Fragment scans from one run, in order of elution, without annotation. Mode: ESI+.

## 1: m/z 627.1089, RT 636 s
174.0735:50 380.2481:51 389.2530:84 409.2676:46 438.2859:50 447.2911:85 505.3359:86 542.0082:114 560.0206:43 563.3779:62 621.4146:60 623.0354:102 624.0349:999 625.0342:91

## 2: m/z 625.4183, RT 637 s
477.9894:42 540.0065:115 558.0170:38 622.0299:999 623.0326:260

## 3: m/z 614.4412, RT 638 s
87.0447:286 99.0816:347 108.0863:999 115.0754:373 117.0912:808 137.1060:474 157.1221:434 166.1271:382 175.1330:614 233.1748:338 389.2520:384 447.2945:466 505.3369:409 563.3783:286

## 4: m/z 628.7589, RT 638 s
117.0916:17 174.0716:19 175.1333:16 380.2463:17 389.2514:30 409.2698:21 438.2895:16 447.2919:39 467.3130:21 496.3323:16 505.3344:23 563.3786:21 621.4217:21 628.7590:999

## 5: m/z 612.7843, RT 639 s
87.0445:519 108.0860:999 115.0758:460 117.0915:760 137.1064:541 157.1196:555 166.1275:523 175.1315:686 233.1739:406 389.2523:539 447.2958:559 505.3376:555 563.3773:374 609.7444:361

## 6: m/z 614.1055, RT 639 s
87.0449:460 99.0794:306 108.0862:999 115.0760:274 117.0914:862 137.1066:521 157.1219:458 166.1286:406 175.1329:782 233.1740:323 389.2531:389 447.2948:573 505.3359:313 563.3767:436

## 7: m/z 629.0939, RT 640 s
117.0911:23 175.1322:16 203.0908:13 380.2464:14 389.2518:21 409.2686:22 438.2876:30 447.2946:29 467.3077:17 496.3350:22 505.3322:15 563.3815:24 621.4182:26 629.0945:999

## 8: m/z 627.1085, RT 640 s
203.0925:101 232.1110:77 261.1342:94 389.2508:103 409.2691:102 438.2884:80 447.2931:115 505.3393:120 542.0107:111 563.3793:113 621.4224:92 623.0354:108 624.0358:999 625.0386:158

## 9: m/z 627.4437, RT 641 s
174.0710:208 203.0920:210 249.0621:116 380.2462:121 389.2517:204 409.2634:199 438.2933:169 447.2935:247 467.3109:138 505.3363:177 563.3768:175 621.4186:182 624.0340:999 625.0343:222

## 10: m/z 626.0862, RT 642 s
540.0064:31 541.0106:101 559.0193:38 622.0298:112 623.0323:999 624.0348:220

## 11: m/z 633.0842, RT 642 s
174.0706:64 175.0686:37 203.0931:34 270.8659:34 288.8784:38 307.0996:40 629.0928:146 629.4295:929 629.7625:999 630.0953:377 630.4320:79 630.7631:33

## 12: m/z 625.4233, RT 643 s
477.9898:42 540.0070:108 558.0187:40 622.0298:999 623.0327:253

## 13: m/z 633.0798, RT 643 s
99.0818:40 174.0712:79 286.8820:58 288.8777:44 365.1453:44 447.2989:54 505.3290:56 563.3773:50 629.0963:178 629.4288:999 629.7634:905 630.0967:410 630.4340:191 630.7700:83

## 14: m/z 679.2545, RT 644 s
288.8806:52 290.8763:42 337.1031:401 338.1094:77 365.1365:999 366.1404:260 677.4059:97

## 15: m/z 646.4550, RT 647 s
115.0750:172 117.0892:167 155.0757:167 157.1040:208 175.1337:190 313.2001:159 337.1020:999 380.2502:216 387.2374:160 389.2464:208 409.2596:217 438.7871:191 505.3383:257 563.3779:190

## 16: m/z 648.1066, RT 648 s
337.1044:307 338.1003:36 380.2464:33 389.2525:30 409.7697:30 438.2845:50 445.2750:28 447.2930:47 467.3116:32 496.3307:29 505.3369:30 563.3736:33 621.4165:35 648.1071:999

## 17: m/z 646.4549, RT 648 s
115.0743:319 337.1057:999 380.2435:210 389.2504:309 390.2519:228 409.2705:241 438.2865:210 445.2781:191 447.2910:425 467.3098:267 496.3318:345 505.3332:274 563.3757:247 621.4145:183

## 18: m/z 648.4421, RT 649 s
203.0928:21 337.1048:169 338.1083:22 389.2507:39 409.2714:22 438.2883:34 438.7881:24 447.2924:36 467.3041:25 496.3279:21 505.3351:30 563.3771:22 621.4160:36 648.4409:999

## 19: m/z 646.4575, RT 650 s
117.0900:410 175.1351:414 186.1228:421 337.1047:999 380.2462:542 389.2519:642 409.2646:799 409.7688:458 438.2888:638 447.2936:931 467.3103:951 505.3344:812 563.3748:567 621.4171:641

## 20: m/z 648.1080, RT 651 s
117.0912:27 337.1045:89 338.1075:15 389.2529:24 409.2697:32 438.2862:32 438.7887:20 447.2936:36 467.3085:18 505.3346:39 525.3505:21 563.3757:36 621.4169:32 648.1071:999

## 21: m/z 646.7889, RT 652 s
117.0912:253 203.0911:389 337.1052:999 380.2464:351 389.2492:424 409.2659:492 438.2924:498 447.2936:908 467.3084:437 496.3277:290 505.3349:379 525.3536:271 563.3807:416 621.4159:521

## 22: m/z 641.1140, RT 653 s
117.0909:470 351.2254:377 380.2456:514 389.2499:745 409.2676:802 409.7676:347 438.2873:999 438.7919:303 447.2926:717 467.3084:557 496.3289:485 505.3363:450 563.3714:326 621.4213:339

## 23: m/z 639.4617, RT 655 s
117.0908:589 313.1989:410 351.2245:377 380.2455:551 380.7478:394 389.2519:912 409.2662:713 438.2879:999 438.7856:386 447.2902:927 467.3079:807 496.3282:707 505.3362:599 563.3760:507

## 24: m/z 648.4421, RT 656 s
337.1037:62 351.2256:19 380.2443:20 389.2527:34 409.2676:33 438.2877:34 447.2943:40 467.3058:25 496.3284:25 505.3371:30 525.3505:19 563.3784:33 621.4193:33 648.4418:999

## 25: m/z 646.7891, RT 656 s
117.0912:641 175.1342:519 337.1048:894 380.2471:684 389.2514:823 409.2670:675 438.2883:999 438.7919:516 447.2950:932 467.3077:625 496.3305:663 505.3372:786 563.3787:932 621.4203:885

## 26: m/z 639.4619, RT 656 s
117.0913:508 351.2243:445 380.2482:815 389.2519:709 409.2655:999 438.2876:927 438.7888:391 447.2938:847 467.3097:720 467.8098:423 496.3289:911 505.3315:542 525.3498:395 563.3769:520

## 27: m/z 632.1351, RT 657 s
99.0813:430 108.0861:604 115.0750:378 117.0904:999 137.1063:604 157.1225:404 166.1265:285 175.1327:587 233.1739:396 389.2526:408 447.2955:403 505.3321:309 563.3781:468 621.4199:332

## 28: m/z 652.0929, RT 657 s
337.1040:156 338.1097:40 648.1070:89 648.4424:875 648.7758:999 649.1105:579 649.4468:201 649.7797:63

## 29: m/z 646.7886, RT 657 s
117.0905:495 175.1329:421 337.1070:800 380.2478:518 389.2530:832 409.2691:682 438.2870:712 447.2945:999 467.3099:761 496.3280:570 505.3338:783 525.3507:428 563.3763:958 621.4196:813

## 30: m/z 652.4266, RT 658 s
232.1123:30 337.1049:451 338.1044:76 365.1458:30 389.2499:31 505.3418:46 563.3764:68 621.4194:33 648.4409:124 648.7756:825 649.1088:999 649.4442:544 649.7812:154

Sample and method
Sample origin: Homo sapiens
Acquired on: maXis
Preparation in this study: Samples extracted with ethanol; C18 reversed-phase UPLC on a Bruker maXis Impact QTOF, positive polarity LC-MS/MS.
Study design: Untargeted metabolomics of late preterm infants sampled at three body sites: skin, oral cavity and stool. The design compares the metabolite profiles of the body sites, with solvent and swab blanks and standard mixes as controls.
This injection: method: C18 RP-UPLC maXis Impact positive mode; material: skin swab; clinical group: healthy late preterm infant
Repository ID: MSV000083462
